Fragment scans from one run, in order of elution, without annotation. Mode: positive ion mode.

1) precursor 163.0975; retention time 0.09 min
data <- data.frame(mz = c(54.034, 81.045, 82.053, 83.061, 90.978, 95.061, 98.072, 110.072, 113.965, 121.077, 122.071, 123.068, 123.079, 123.093, 124.088, 131.976, 136.087, 140.083, 146.083, 146.098, 148.088, 163.100),
  intensity = c(20, 22, 41, 4, 3, 4, 3, 5, 16, 6, 52, 14, 32, 5, 5, 13, 21, 11, 10, 4, 5, 100))

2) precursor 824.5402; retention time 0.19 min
data <- data.frame(mz = c(86.096, 125.001, 146.984, 162.955, 184.073, 185.077),
  intensity = c(35, 5, 15, 15, 100, 8))

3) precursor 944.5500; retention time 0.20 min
data <- data.frame(mz = c(86.096, 95.086, 109.102, 146.982, 184.076, 625.526),
  intensity = c(38, 5, 5, 100, 11, 5))

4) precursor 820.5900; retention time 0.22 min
data <- data.frame(mz = c(86.096, 125.000, 146.982, 184.073, 185.077),
  intensity = c(25, 4, 25, 100, 5))

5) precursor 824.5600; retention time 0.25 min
data <- data.frame(mz = c(86.096, 125.001, 146.982, 162.956, 184.073, 185.077),
  intensity = c(26, 5, 15, 10, 100, 7))

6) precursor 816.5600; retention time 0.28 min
data <- data.frame(mz = c(86.096, 125.000, 146.982, 184.073, 185.077),
  intensity = c(19, 5, 16, 100, 8))

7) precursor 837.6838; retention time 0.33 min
data <- data.frame(mz = c(86.096, 125.000, 146.982, 184.073, 185.077, 654.616, 655.616),
  intensity = c(32, 5, 18, 100, 6, 8, 5))

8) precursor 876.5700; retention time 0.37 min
data <- data.frame(mz = c(81.071, 86.096, 125.001, 146.982, 184.073),
  intensity = c(4, 27, 5, 41, 100))

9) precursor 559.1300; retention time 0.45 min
data <- data.frame(mz = c(91.058, 94.128, 116.860, 225.064, 227.041, 301.063, 357.070, 359.073, 371.876, 559.130),
  intensity = c(10, 2, 2, 3, 3, 3, 3, 3, 3, 100))

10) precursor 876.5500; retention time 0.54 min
data <- data.frame(mz = c(86.096, 95.086, 125.001, 146.982, 184.073),
  intensity = c(33, 4, 5, 59, 100))

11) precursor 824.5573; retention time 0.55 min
data <- data.frame(mz = c(86.096, 146.982, 162.955, 184.073, 185.080),
  intensity = c(35, 15, 18, 100, 7))

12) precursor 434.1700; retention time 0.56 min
data <- data.frame(mz = c(181.071, 237.079, 238.080, 239.081),
  intensity = c(13, 100, 22, 8))

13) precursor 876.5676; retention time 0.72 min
data <- data.frame(mz = c(86.096, 104.107, 125.000, 146.982, 184.073),
  intensity = c(20, 5, 5, 15, 100))

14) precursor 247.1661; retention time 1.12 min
data <- data.frame(mz = c(84.960, 124.087, 125.091, 201.946, 206.951, 224.931, 224.960, 230.142),
  intensity = c(4, 100, 8, 13, 13, 9, 27, 11))

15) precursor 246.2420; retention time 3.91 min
data <- data.frame(mz = c(124.087, 128.952, 176.972, 194.985, 201.945, 204.970, 206.952, 224.959, 230.142, 246.242),
  intensity = c(100, 4, 31, 11, 4, 9, 10, 16, 11, 46))

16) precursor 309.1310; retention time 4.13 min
data <- data.frame(mz = c(95.086, 172.834, 220.908, 221.908, 228.014, 234.189, 263.907, 286.921, 309.130),
  intensity = c(3, 3, 6, 12, 4, 3, 4, 34, 100))

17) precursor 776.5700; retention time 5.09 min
data <- data.frame(mz = c(86.096, 125.001, 146.982, 184.073, 185.077),
  intensity = c(17, 4, 8, 100, 11))

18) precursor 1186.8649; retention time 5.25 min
data <- data.frame(mz = c(86.096, 125.001, 146.982, 184.073, 185.079),
  intensity = c(38, 4, 39, 100, 5))

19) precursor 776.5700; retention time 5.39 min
data <- data.frame(mz = c(86.096, 125.000, 146.982, 184.073, 185.077),
  intensity = c(13, 4, 4, 100, 10))

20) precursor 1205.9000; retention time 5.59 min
data <- data.frame(mz = c(86.096, 146.982, 184.073, 185.079, 818.067),
  intensity = c(40, 23, 100, 5, 4))

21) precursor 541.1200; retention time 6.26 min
data <- data.frame(mz = c(73.047, 91.057, 93.054, 149.045, 151.044, 167.055, 168.058, 169.055, 241.096, 283.048, 299.061, 300.061, 301.058, 302.059, 303.056, 304.057, 346.980, 347.975, 348.972, 419.032, 447.348, 541.121),
  intensity = c(4, 14, 6, 4, 4, 17, 8, 14, 5, 3, 9, 12, 40, 24, 23, 6, 3, 3, 4, 6, 3, 100))

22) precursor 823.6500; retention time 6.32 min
data <- data.frame(mz = c(86.096, 125.001, 146.982, 184.073, 185.077),
  intensity = c(22, 4, 12, 100, 6))

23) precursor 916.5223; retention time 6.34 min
data <- data.frame(mz = c(81.070, 86.096, 146.982, 184.075, 575.504, 597.498),
  intensity = c(5, 50, 100, 9, 5, 14))

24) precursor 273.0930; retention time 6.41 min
data <- data.frame(mz = c(57.987, 81.878, 273.094),
  intensity = c(2, 2, 100))

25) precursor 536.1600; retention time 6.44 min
data <- data.frame(mz = c(73.048, 91.057, 149.045, 167.055, 223.066, 225.046, 239.094, 281.055, 282.281, 299.061, 300.061, 301.063, 344.982, 359.032, 415.046),
  intensity = c(8, 26, 17, 44, 4, 7, 13, 11, 4, 100, 29, 12, 12, 6, 11))

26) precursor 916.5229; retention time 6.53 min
data <- data.frame(mz = c(81.070, 86.096, 95.086, 146.982, 184.076, 597.495, 598.505, 721.493, 780.564, 781.566),
  intensity = c(4, 47, 5, 100, 8, 13, 8, 8, 10, 4))

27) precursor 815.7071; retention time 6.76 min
data <- data.frame(mz = c(86.096, 146.982, 184.073, 185.077),
  intensity = c(13, 10, 100, 9))

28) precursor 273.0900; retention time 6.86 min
data <- data.frame(mz = c(53.021, 74.975, 87.045, 150.104, 197.061, 238.984, 273.094),
  intensity = c(1, 2, 3, 3, 2, 2, 100))

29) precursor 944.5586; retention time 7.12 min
data <- data.frame(mz = c(83.087, 86.098, 95.087, 146.984, 184.076, 625.531, 766.541),
  intensity = c(4, 33, 6, 100, 6, 15, 5))

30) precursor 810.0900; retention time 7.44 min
data <- data.frame(mz = c(86.096, 146.982, 184.073, 185.077),
  intensity = c(13, 10, 100, 4))

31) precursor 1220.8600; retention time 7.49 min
data <- data.frame(mz = c(71.074, 81.071, 86.096, 146.982, 184.076),
  intensity = c(4, 4, 41, 100, 12))

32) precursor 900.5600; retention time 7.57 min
data <- data.frame(mz = c(83.086, 86.096, 95.086, 146.982, 184.073, 649.515, 650.529),
  intensity = c(4, 55, 5, 100, 17, 15, 4))

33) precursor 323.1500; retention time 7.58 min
data <- data.frame(mz = c(70.992, 87.045, 90.977, 94.049, 129.156, 225.938, 251.127, 323.145),
  intensity = c(4, 10, 4, 4, 5, 4, 9, 100))

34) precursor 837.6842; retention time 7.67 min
data <- data.frame(mz = c(86.096, 125.000, 146.982, 184.073, 185.077, 654.615, 655.619, 778.608, 779.612),
  intensity = c(55, 5, 42, 100, 6, 16, 9, 8, 4))

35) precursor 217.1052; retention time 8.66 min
data <- data.frame(mz = c(128.952, 172.953, 176.936, 176.974, 193.947, 194.943, 194.985, 195.943, 200.128, 212.954, 217.105),
  intensity = c(5, 7, 5, 12, 8, 100, 5, 12, 25, 9, 13))

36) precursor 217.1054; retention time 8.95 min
data <- data.frame(mz = c(128.952, 172.953, 176.936, 176.974, 177.970, 193.948, 194.944, 195.946, 200.128, 212.954, 217.105),
  intensity = c(5, 8, 6, 13, 4, 9, 100, 12, 24, 8, 14))

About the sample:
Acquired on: Q Exactive
Preparation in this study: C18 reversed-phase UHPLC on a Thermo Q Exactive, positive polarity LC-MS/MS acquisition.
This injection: method: C18 RP-UHPLC, positive mode, Q Exactive; run type: pooled QC
Project: ONR HumanStudy
MassIVE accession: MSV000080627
